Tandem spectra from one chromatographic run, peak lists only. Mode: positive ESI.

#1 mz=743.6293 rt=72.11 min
207.026 <2>, 208.982 <3>, 221.046 <6>, 234.997 <5>, 237.032 <11>, 253.055 <3>, 461.331 <40>, 473.297 <93>, 479.355 <4>, 489.377 <23>, 491.294 <10>, 507.310 <3>, 713.050 <4>, 713.670 <31>, 724.069 <3>, 725.554 <100>, 726.921 <3>, 731.670 <6>

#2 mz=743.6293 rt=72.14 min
208.946 <2>, 220.977 <7>, 235.060 <5>, 236.978 <12>, 253.108 <3>, 459.347 <2>, 461.270 <42>, 471.796 <2>, 473.273 <100>, 477.424 <2>, 479.245 <4>, 489.341 <27>, 490.658 <3>, 491.353 <9>, 507.467 <5>, 683.588 <3>, 708.614 <3>, 713.566 <35>, 724.410 <6>, 725.576 <98>, 726.265 <5>, 731.594 <7>

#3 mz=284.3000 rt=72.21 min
95.070 <2>, 112.096 <3>, 126.126 <2>, 127.069 <5>, 133.051 <3>, 137.109 <2>, 158.128 <46>, 165.101 <2>, 167.160 <3>, 177.099 <2>, 186.223 <4>, 223.101 <7>, 224.116 <8>, 228.227 <3>, 239.239 <3>, 242.182 <5>, 247.308 <4>, 256.307 <33>, 266.201 <25>, 267.267 <100>, 268.165 <3>

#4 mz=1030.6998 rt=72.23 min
522.812 <2>, 711.261 <4>, 821.316 <2>, 851.578 <14>, 863.595 <13>, 881.656 <10>, 883.032 <3>, 923.694 <3>, 935.552 <100>, 936.239 <7>, 937.075 <3>, 953.630 <10>, 965.636 <35>, 971.041 <2>, 995.703 <43>, 996.834 <3>, 998.739 <2>, 1000.828 <10>, 1012.047 <4>, 1013.058 <13>, 1013.807 <18>

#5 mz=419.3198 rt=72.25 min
107.127 <5>, 126.082 <6>, 127.114 <72>, 141.113 <10>, 149.049 <26>, 167.060 <8>, 255.188 <4>, 261.253 <22>, 275.168 <100>, 279.220 <7>, 289.282 <25>, 293.320 <37>, 307.145 <6>, 310.193 <3>, 345.266 <3>, 359.309 <6>, 361.368 <9>, 363.156 <4>, 377.173 <3>, 385.432 <10>, 401.433 <48>, 402.317 <11>

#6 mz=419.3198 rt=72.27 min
113.128 <9>, 127.065 <68>, 149.044 <22>, 167.096 <11>, 259.320 <4>, 261.168 <23>, 275.110 <100>, 279.257 <4>, 289.333 <14>, 293.171 <29>, 307.234 <6>, 321.368 <5>, 359.346 <4>, 363.183 <4>, 373.296 <7>, 377.442 <5>, 383.389 <8>, 385.391 <4>, 401.405 <35>, 402.363 <12>, 404.210 <5>, 411.376 <8>

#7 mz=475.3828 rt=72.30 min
113.115 <12>, 141.105 <48>, 148.973 <9>, 155.158 <21>, 167.093 <11>, 169.206 <21>, 221.163 <8>, 222.083 <13>, 223.066 <45>, 239.201 <11>, 289.219 <44>, 303.148 <18>, 307.245 <33>, 317.005 <34>, 321.250 <31>, 335.158 <18>, 415.462 <14>, 419.342 <27>, 433.865 <9>, 439.540 <10>, 457.452 <100>, 458.295 <42>

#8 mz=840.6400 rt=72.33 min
301.025 <2>, 522.266 <6>, 523.265 <16>, 550.300 <2>, 551.296 <6>, 762.517 <5>, 763.514 <39>, 774.547 <8>, 775.551 <100>, 781.523 <4>

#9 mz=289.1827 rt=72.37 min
98.985 <16>, 106.088 <17>, 112.860 <6>, 116.910 <18>, 118.120 <7>, 121.029 <12>, 125.000 <23>, 125.900 <6>, 144.942 <11>, 160.837 <7>, 160.978 <9>, 162.975 <20>, 172.973 <100>, 174.916 <99>, 179.075 <9>, 182.088 <7>, 190.984 <14>, 204.862 <8>, 224.968 <24>, 226.964 <11>, 229.036 <22>, 271.207 <9>

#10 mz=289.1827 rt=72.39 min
106.103 <14>, 107.104 <5>, 170.984 <11>, 175.196 <10>, 177.191 <7>, 181.100 <6>, 189.186 <10>, 200.960 <5>, 218.059 <7>, 229.077 <45>, 230.102 <8>, 231.156 <14>, 243.162 <13>, 244.028 <9>, 245.026 <5>, 246.097 <9>, 247.277 <17>, 257.230 <18>, 261.286 <5>, 261.994 <7>, 271.209 <100>, 272.133 <19>

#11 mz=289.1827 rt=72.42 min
81.115 <6>, 123.118 <8>, 149.011 <6>, 177.183 <9>, 201.204 <6>, 203.185 <16>, 205.217 <9>, 207.183 <15>, 225.034 <8>, 226.192 <10>, 227.213 <12>, 228.201 <7>, 229.098 <43>, 230.048 <10>, 233.229 <31>, 243.208 <19>, 245.032 <14>, 246.111 <5>, 247.313 <34>, 253.182 <13>, 271.130 <100>, 272.212 <29>

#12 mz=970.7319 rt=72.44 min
466.963 <9>, 480.834 <8>, 494.454 <9>, 686.703 <10>, 718.461 <19>, 719.310 <28>, 803.274 <8>, 815.600 <7>, 826.910 <10>, 837.190 <7>, 854.058 <8>, 870.068 <9>, 871.397 <7>, 897.284 <8>, 910.524 <17>, 911.217 <11>, 915.438 <7>, 925.956 <7>, 952.436 <33>, 953.057 <100>, 953.922 <17>, 957.530 <15>

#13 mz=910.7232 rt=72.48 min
433.091 <15>, 460.955 <16>, 489.088 <20>, 517.510 <16>, 525.683 <12>, 563.760 <15>, 593.245 <13>, 599.693 <12>, 609.945 <14>, 657.415 <14>, 658.381 <80>, 682.858 <12>, 701.452 <25>, 817.729 <36>, 831.680 <33>, 847.801 <17>, 849.782 <18>, 851.068 <15>, 863.598 <47>, 866.813 <15>, 877.085 <13>, 893.077 <100>

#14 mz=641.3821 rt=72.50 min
195.020 <100>, 215.205 <10>, 283.261 <27>, 311.183 <11>, 353.196 <10>, 367.396 <15>, 389.204 <31>, 447.272 <11>, 483.202 <9>, 493.504 <9>, 510.934 <9>, 531.562 <16>, 561.608 <9>, 569.718 <9>, 583.548 <17>, 585.306 <9>, 589.786 <9>, 591.477 <35>, 622.755 <25>, 623.617 <98>, 624.558 <66>, 633.627 <11>

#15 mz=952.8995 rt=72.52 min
367.188 <12>, 552.555 <10>, 577.386 <21>, 621.335 <39>, 659.479 <12>, 662.178 <11>, 755.078 <23>, 755.875 <12>, 796.836 <10>, 800.804 <15>, 845.614 <46>, 875.763 <34>, 883.191 <29>, 893.184 <46>, 905.692 <71>, 907.704 <10>, 909.073 <18>, 917.686 <30>, 923.731 <10>, 934.964 <100>, 935.889 <13>, 936.581 <12>

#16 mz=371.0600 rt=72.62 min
116.969 <13>, 118.985 <2>, 159.016 <3>, 192.899 <2>, 195.038 <100>, 252.957 <2>, 268.952 <8>, 310.999 <11>, 329.010 <14>, 353.047 <4>, 371.058 <8>

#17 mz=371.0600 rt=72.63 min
129.001 <6>, 147.019 <7>, 161.051 <2>, 195.010 <22>, 203.110 <3>, 241.123 <5>, 244.252 <2>, 259.142 <20>, 268.963 <4>, 294.926 <7>, 310.964 <9>, 328.986 <100>, 353.122 <19>, 355.045 <15>

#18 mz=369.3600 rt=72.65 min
135.043 <55>, 147.122 <30>, 149.070 <31>, 161.089 <45>, 175.128 <26>, 179.177 <18>, 189.102 <36>, 203.111 <43>, 205.160 <18>, 215.104 <32>, 217.159 <18>, 219.177 <25>, 229.173 <32>, 233.175 <64>, 243.122 <100>, 247.253 <24>, 257.199 <56>, 259.218 <56>, 273.234 <38>, 287.252 <61>, 313.324 <19>, 351.198 <22>

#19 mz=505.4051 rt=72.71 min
97.103 <52>, 108.045 <100>, 109.102 <56>, 121.102 <39>, 233.127 <37>, 237.268 <39>, 302.846 <45>, 350.295 <43>, 427.041 <43>, 436.653 <36>

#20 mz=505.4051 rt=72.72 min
122.978 <7>, 191.230 <6>, 223.220 <9>, 239.139 <6>, 253.001 <30>, 281.111 <13>, 282.123 <9>, 295.308 <7>, 327.340 <6>, 361.351 <7>, 393.299 <6>, 409.182 <7>, 425.354 <10>, 444.982 <6>, 446.344 <13>, 447.311 <6>, 448.912 <11>, 449.523 <6>, 450.494 <10>, 487.489 <100>, 488.364 <72>, 496.813 <23>

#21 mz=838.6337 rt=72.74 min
297.013 <5>, 299.028 <7>, 521.265 <19>, 549.297 <10>, 565.526 <2>, 761.512 <35>, 773.549 <100>, 779.521 <4>

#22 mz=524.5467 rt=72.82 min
173.196 <3>, 239.130 <2>, 240.276 <2>, 253.321 <4>, 256.118 <2>, 268.087 <2>, 369.146 <2>, 395.406 <2>, 411.507 <7>, 413.346 <2>, 452.761 <4>, 464.376 <5>, 465.330 <2>, 466.668 <7>, 469.226 <32>, 470.478 <3>, 488.931 <5>, 497.355 <3>, 506.504 <31>, 507.552 <100>, 508.557 <3>, 515.969 <9>

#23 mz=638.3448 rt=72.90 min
311.235 <3>, 578.576 <2>, 581.299 <13>, 582.274 <100>, 583.398 <3>, 619.636 <9>, 620.813 <16>, 621.488 <22>

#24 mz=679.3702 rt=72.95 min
109.103 <85>, 142.937 <49>, 190.876 <61>, 224.031 <61>, 338.836 <57>, 525.350 <53>, 549.344 <58>, 605.382 <100>, 666.097 <51>

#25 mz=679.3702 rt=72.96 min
165.115 <5>, 205.178 <5>, 213.190 <6>, 349.773 <5>, 356.208 <5>, 367.241 <5>, 372.969 <7>, 385.307 <5>, 417.502 <6>, 439.198 <5>, 473.515 <7>, 483.546 <6>, 485.333 <9>, 577.577 <14>, 579.616 <7>, 583.688 <17>, 613.922 <5>, 619.487 <30>, 629.765 <6>, 633.760 <9>, 661.589 <100>, 662.580 <61>

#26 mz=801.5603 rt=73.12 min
203.071 <6>, 219.081 <100>, 504.246 <2>, 547.499 <3>, 548.398 <9>, 549.419 <13>, 559.547 <3>, 560.352 <3>, 716.664 <2>, 727.457 <3>, 728.489 <8>, 743.296 <2>, 783.007 <7>, 783.890 <18>, 784.599 <25>

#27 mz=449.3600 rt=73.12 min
101.990 <10>, 117.042 <12>, 123.118 <16>, 135.873 <12>, 142.812 <13>, 149.025 <100>, 150.028 <88>, 151.031 <27>, 151.077 <15>, 200.113 <12>, 201.960 <14>, 306.097 <12>, 355.305 <13>, 371.926 <12>, 423.925 <13>, 434.156 <13>, 444.529 <14>

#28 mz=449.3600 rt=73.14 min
85.081 <38>, 99.125 <30>, 141.035 <87>, 142.055 <63>, 143.089 <19>, 149.033 <8>, 150.054 <10>, 167.123 <4>, 288.189 <4>, 289.138 <34>, 290.126 <98>, 291.129 <100>, 307.301 <8>, 308.191 <29>, 309.192 <39>, 323.179 <4>, 389.200 <8>, 391.256 <7>, 393.240 <4>, 415.692 <5>, 431.233 <32>, 432.275 <8>

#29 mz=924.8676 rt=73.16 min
493.514 <18>, 502.945 <20>, 542.295 <24>, 651.669 <28>, 673.212 <26>, 706.609 <19>, 735.865 <22>, 741.584 <21>, 757.284 <19>, 816.988 <19>, 826.676 <22>, 828.059 <19>, 836.892 <39>, 864.606 <20>, 873.522 <29>, 880.137 <20>, 894.778 <22>, 897.400 <25>, 906.791 <100>, 907.575 <49>, 908.660 <48>, 916.508 <31>

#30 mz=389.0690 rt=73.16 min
149.025 <100>, 153.005 <82>, 171.015 <91>, 206.848 <54>, 209.215 <69>, 226.057 <62>, 247.978 <70>, 257.896 <66>, 329.405 <57>, 359.697 <53>

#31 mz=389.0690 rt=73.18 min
136.980 <5>, 149.137 <4>, 193.997 <4>, 207.087 <3>, 223.066 <5>, 277.210 <5>, 279.274 <3>, 286.182 <3>, 287.147 <4>, 307.374 <4>, 329.157 <14>, 331.178 <5>, 332.224 <3>, 342.423 <4>, 345.272 <4>, 347.198 <3>, 353.308 <4>, 359.171 <4>, 361.267 <4>, 370.408 <10>, 371.168 <100>, 372.328 <44>

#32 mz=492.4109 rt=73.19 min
95.052 <53>, 95.087 <100>, 109.102 <65>, 113.129 <53>, 116.970 <69>, 123.138 <50>, 197.873 <41>, 225.122 <57>, 228.234 <70>, 236.080 <49>, 243.126 <43>, 379.469 <49>, 443.535 <50>, 459.560 <60>

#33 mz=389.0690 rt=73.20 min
149.016 <3>, 167.101 <6>, 195.082 <7>, 259.147 <7>, 263.186 <5>, 265.107 <5>, 275.285 <3>, 277.235 <8>, 288.171 <3>, 317.187 <3>, 329.243 <9>, 331.398 <7>, 332.275 <5>, 343.304 <3>, 345.212 <8>, 346.212 <3>, 353.297 <6>, 359.300 <3>, 361.276 <3>, 370.351 <8>, 371.214 <100>, 372.352 <28>

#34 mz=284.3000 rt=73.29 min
127.157 <7>, 128.121 <3>, 142.185 <4>, 158.089 <42>, 164.113 <4>, 170.137 <3>, 172.105 <4>, 178.075 <4>, 193.198 <3>, 200.186 <3>, 222.968 <3>, 224.140 <4>, 238.224 <3>, 242.101 <5>, 247.175 <9>, 248.251 <6>, 249.217 <48>, 256.248 <28>, 266.180 <29>, 267.208 <100>, 268.012 <3>, 284.299 <33>

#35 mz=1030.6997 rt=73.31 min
711.446 <5>, 778.536 <4>, 821.579 <9>, 833.589 <5>, 839.441 <4>, 851.463 <17>, 863.531 <23>, 881.561 <12>, 891.022 <2>, 923.425 <3>, 935.572 <100>, 936.255 <4>, 953.635 <9>, 960.408 <3>, 965.690 <40>, 983.758 <3>, 995.520 <47>, 996.457 <3>, 1000.632 <6>, 1012.067 <3>, 1013.109 <19>, 1013.847 <21>

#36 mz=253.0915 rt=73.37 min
99.080 <2>, 123.098 <2>, 133.098 <4>, 139.066 <3>, 143.156 <4>, 151.032 <10>, 167.083 <3>, 168.932 <4>, 175.040 <6>, 177.113 <15>, 179.109 <9>, 191.040 <2>, 193.043 <100>, 195.059 <25>, 197.116 <30>, 207.164 <5>, 210.971 <71>, 214.862 <3>, 217.244 <6>, 221.141 <18>, 235.131 <79>, 236.154 <8>

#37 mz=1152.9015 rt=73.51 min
577.182 <5>, 985.801 <53>, 1003.738 <16>, 1057.741 <28>, 1069.604 <4>, 1075.516 <11>, 1076.190 <2>, 1087.728 <100>, 1088.528 <4>, 1090.249 <3>, 1091.148 <4>, 1099.923 <8>, 1110.966 <2>, 1117.784 <73>, 1118.799 <3>, 1120.116 <4>, 1134.322 <4>, 1135.221 <15>, 1136.058 <25>, 1152.899 <29>

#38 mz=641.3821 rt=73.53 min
125.096 <35>, 195.036 <58>, 283.267 <100>, 381.406 <36>, 410.430 <26>, 470.756 <31>, 498.556 <34>, 635.310 <34>

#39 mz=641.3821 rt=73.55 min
195.013 <56>, 292.234 <6>, 340.352 <7>, 367.373 <7>, 371.288 <6>, 382.266 <7>, 403.459 <5>, 405.384 <7>, 455.477 <5>, 473.045 <11>, 481.807 <10>, 501.262 <6>, 536.713 <7>, 564.598 <6>, 581.327 <8>, 583.564 <13>, 585.386 <6>, 591.746 <11>, 622.758 <43>, 623.646 <100>, 624.556 <41>, 632.716 <6>

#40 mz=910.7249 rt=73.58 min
593.344 <50>, 607.605 <22>, 608.622 <17>, 609.716 <20>, 626.990 <14>, 656.796 <19>, 657.795 <17>, 658.522 <30>, 660.610 <13>, 697.556 <13>, 701.488 <17>, 817.694 <19>, 831.731 <26>, 833.766 <41>, 847.695 <85>, 863.636 <91>, 866.704 <14>, 874.933 <22>, 877.634 <30>, 892.984 <100>, 893.998 <48>, 901.550 <17>

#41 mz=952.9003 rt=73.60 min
283.298 <17>, 308.288 <10>, 588.620 <12>, 621.431 <20>, 635.734 <8>, 651.817 <18>, 694.715 <8>, 701.226 <13>, 778.401 <8>, 840.774 <16>, 845.580 <92>, 875.557 <100>, 892.897 <24>, 893.789 <16>, 894.988 <14>, 897.396 <9>, 905.452 <34>, 906.439 <10>, 911.247 <7>, 917.768 <14>, 935.024 <75>, 936.111 <52>

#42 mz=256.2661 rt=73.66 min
102.081 <6>, 110.123 <3>, 127.839 <4>, 139.041 <3>, 142.073 <8>, 153.198 <6>, 158.157 <7>, 168.138 <10>, 178.092 <4>, 180.006 <32>, 193.140 <6>, 197.220 <12>, 198.163 <6>, 199.177 <5>, 200.166 <7>, 212.124 <3>, 214.075 <17>, 220.177 <15>, 221.242 <6>, 224.261 <16>, 228.230 <43>, 238.176 <100>

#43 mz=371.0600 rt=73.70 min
116.969 <13>, 118.985 <2>, 159.016 <3>, 161.032 <2>, 195.038 <100>, 268.952 <8>, 311.000 <10>, 329.010 <14>, 353.047 <5>, 371.058 <8>

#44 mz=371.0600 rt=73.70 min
128.997 <5>, 147.029 <5>, 195.005 <21>, 241.134 <5>, 259.179 <15>, 269.067 <3>, 287.003 <2>, 295.054 <12>, 310.995 <9>, 312.961 <2>, 329.009 <100>, 353.082 <17>, 355.162 <13>

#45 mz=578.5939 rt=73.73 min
137.166 <2>, 177.198 <2>, 237.284 <3>, 266.301 <3>, 283.263 <2>, 284.272 <3>, 327.022 <6>, 341.302 <2>, 355.332 <2>, 404.415 <3>, 453.531 <2>, 466.272 <4>, 519.496 <3>, 520.650 <3>, 534.626 <2>, 536.821 <4>, 543.398 <3>, 560.590 <25>, 561.667 <100>

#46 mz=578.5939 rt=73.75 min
241.215 <3>, 242.274 <5>, 247.293 <5>, 255.208 <7>, 266.249 <4>, 270.261 <5>, 291.298 <4>, 313.320 <4>, 325.178 <4>, 326.088 <6>, 327.066 <9>, 342.339 <5>, 406.222 <4>, 453.281 <4>, 491.093 <4>, 518.389 <5>, 519.233 <4>, 543.450 <5>, 549.291 <4>, 560.482 <29>, 561.533 <100>, 562.441 <6>

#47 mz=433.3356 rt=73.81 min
127.085 <56>, 141.079 <67>, 148.980 <23>, 208.932 <4>, 273.932 <5>, 275.138 <100>, 275.861 <2>, 279.172 <2>, 289.111 <100>, 293.138 <32>, 307.287 <27>, 318.969 <2>, 320.957 <22>, 322.051 <3>, 322.980 <13>, 375.253 <2>, 377.096 <9>, 405.426 <2>, 415.436 <13>, 416.354 <9>

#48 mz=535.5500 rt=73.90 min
149.181 <6>, 163.169 <5>, 171.136 <5>, 191.195 <5>, 199.182 <5>, 209.181 <7>, 219.175 <27>, 223.174 <5>, 227.194 <17>, 237.224 <55>, 241.177 <7>, 247.293 <3>, 251.260 <5>, 255.196 <100>, 265.204 <8>, 281.053 <13>, 283.240 <12>, 299.292 <19>, 313.333 <4>, 503.082 <24>, 517.512 <18>, 519.084 <67>

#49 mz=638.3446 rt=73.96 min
95.086 <4>, 97.102 <6>, 109.102 <3>, 111.118 <4>, 123.118 <3>, 283.267 <3>, 311.297 <4>, 337.025 <5>, 338.029 <4>, 393.090 <9>, 394.093 <10>, 470.124 <2>, 525.185 <9>, 526.188 <31>, 581.249 <11>, 582.251 <100>

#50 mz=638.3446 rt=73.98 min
526.291 <5>, 578.467 <2>, 581.287 <16>, 582.239 <100>, 583.230 <8>, 619.618 <7>, 620.698 <17>, 621.516 <17>, 629.719 <2>

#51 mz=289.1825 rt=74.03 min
98.985 <19>, 106.087 <26>, 116.910 <25>, 117.913 <7>, 121.030 <16>, 125.002 <13>, 138.914 <7>, 144.941 <12>, 162.977 <9>, 172.973 <98>, 173.972 <8>, 174.916 <100>, 174.973 <7>, 190.987 <7>, 229.038 <9>, 240.074 <7>, 245.124 <7>, 270.285 <11>, 271.207 <11>, 276.163 <6>, 281.788 <7>, 286.964 <6>

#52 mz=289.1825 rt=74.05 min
97.058 <6>, 123.070 <20>, 147.048 <7>, 151.104 <19>, 165.020 <10>, 177.162 <25>, 187.007 <26>, 191.186 <9>, 202.895 <5>, 205.171 <7>, 211.148 <18>, 215.197 <36>, 229.004 <49>, 230.144 <19>, 243.288 <8>, 247.140 <16>, 253.192 <23>, 261.102 <16>, 271.270 <100>, 272.188 <53>, 274.101 <9>, 283.855 <18>

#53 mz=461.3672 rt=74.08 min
85.054 <37>, 99.079 <46>, 113.117 <2>, 141.016 <74>, 148.900 <12>, 155.031 <51>, 166.941 <4>, 289.047 <100>, 303.108 <79>, 307.149 <42>, 321.219 <32>, 343.263 <2>, 349.139 <2>, 401.246 <4>, 404.703 <3>, 405.328 <3>, 443.428 <13>

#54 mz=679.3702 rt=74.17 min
247.136 <7>, 287.158 <8>, 315.365 <7>, 381.284 <9>, 393.360 <9>, 421.394 <9>, 427.055 <7>, 495.903 <6>, 521.669 <13>, 523.521 <8>, 553.639 <8>, 596.472 <8>, 605.366 <9>, 621.656 <10>, 623.356 <7>, 627.736 <6>, 637.709 <6>, 643.840 <12>, 652.459 <6>, 660.900 <46>, 661.722 <100>, 662.578 <75>

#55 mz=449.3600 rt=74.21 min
93.982 <8>, 99.989 <7>, 99.993 <8>, 118.841 <10>, 143.121 <10>, 149.025 <100>, 149.937 <10>, 150.028 <67>, 151.030 <19>, 163.147 <11>, 185.141 <9>, 344.171 <8>, 390.189 <11>

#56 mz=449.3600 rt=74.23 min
85.113 <43>, 99.102 <18>, 141.136 <100>, 142.124 <83>, 143.167 <15>, 149.081 <9>, 150.073 <6>, 163.169 <3>, 227.233 <3>, 289.249 <45>, 290.154 <90>, 291.253 <95>, 307.202 <10>, 308.207 <33>, 309.237 <37>, 391.388 <3>, 393.306 <4>, 405.416 <4>, 430.661 <9>, 431.368 <26>, 432.480 <9>, 449.358 <13>

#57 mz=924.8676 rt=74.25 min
498.359 <11>, 506.952 <14>, 551.795 <16>, 577.427 <36>, 579.764 <20>, 603.627 <30>, 615.078 <13>, 626.693 <16>, 627.761 <11>, 631.532 <14>, 642.699 <14>, 643.678 <14>, 651.603 <27>, 673.035 <11>, 766.884 <11>, 862.969 <32>, 864.469 <14>, 865.118 <16>, 888.944 <18>, 897.476 <10>, 906.869 <100>, 907.819 <72>

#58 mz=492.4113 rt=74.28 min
109.102 <100>, 144.836 <73>, 155.896 <86>, 160.022 <75>, 243.957 <72>, 248.215 <71>, 290.285 <72>, 320.395 <65>, 379.432 <74>, 409.977 <70>, 474.446 <82>

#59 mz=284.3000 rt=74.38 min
125.114 <3>, 158.137 <31>, 164.155 <4>, 170.211 <5>, 197.192 <2>, 222.977 <11>, 224.155 <5>, 226.946 <3>, 228.272 <3>, 238.181 <2>, 241.302 <3>, 242.206 <2>, 247.297 <5>, 249.248 <42>, 256.266 <27>, 266.243 <21>, 267.227 <100>

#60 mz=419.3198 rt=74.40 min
85.074 <22>, 107.022 <8>, 113.094 <13>, 127.047 <59>, 141.168 <11>, 149.011 <13>, 195.105 <6>, 205.032 <5>, 247.173 <11>, 261.095 <23>, 275.084 <100>, 279.099 <4>, 289.098 <16>, 293.156 <31>, 307.135 <10>, 343.216 <4>, 345.319 <5>, 362.386 <6>, 363.093 <7>, 377.687 <5>, 401.189 <43>, 402.345 <6>

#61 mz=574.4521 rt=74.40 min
126.060 <18>, 128.108 <100>, 151.912 <17>, 202.887 <17>, 230.256 <19>, 289.879 <19>, 297.368 <20>, 301.304 <22>

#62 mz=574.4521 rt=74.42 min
128.091 <68>, 255.254 <7>, 282.282 <8>, 286.018 <6>, 292.958 <9>, 352.272 <7>, 416.221 <8>, 432.484 <11>, 447.456 <45>, 456.354 <11>, 458.317 <8>, 461.472 <7>, 476.652 <8>, 493.474 <7>, 514.532 <13>, 515.499 <7>, 516.502 <15>, 532.004 <9>, 538.372 <11>, 539.497 <18>, 556.616 <100>, 557.664 <27>

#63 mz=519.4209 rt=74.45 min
95.087 <55>, 97.102 <100>, 109.103 <82>, 121.102 <57>, 123.961 <31>, 135.118 <63>, 143.002 <26>, 154.922 <30>, 294.798 <35>, 344.407 <29>, 409.912 <33>, 416.032 <33>

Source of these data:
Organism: Mus musculus
Mass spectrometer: LTQ Orbitrap Velos
Preparation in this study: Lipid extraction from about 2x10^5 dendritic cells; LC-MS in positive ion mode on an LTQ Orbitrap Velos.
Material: dendritic cells
Treatment: West Nile virus wild type (WNV-NY)
Time: 4 h
Method: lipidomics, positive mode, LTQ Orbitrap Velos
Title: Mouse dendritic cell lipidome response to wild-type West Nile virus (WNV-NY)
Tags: omics, proteomics, West Nile virus
Accession: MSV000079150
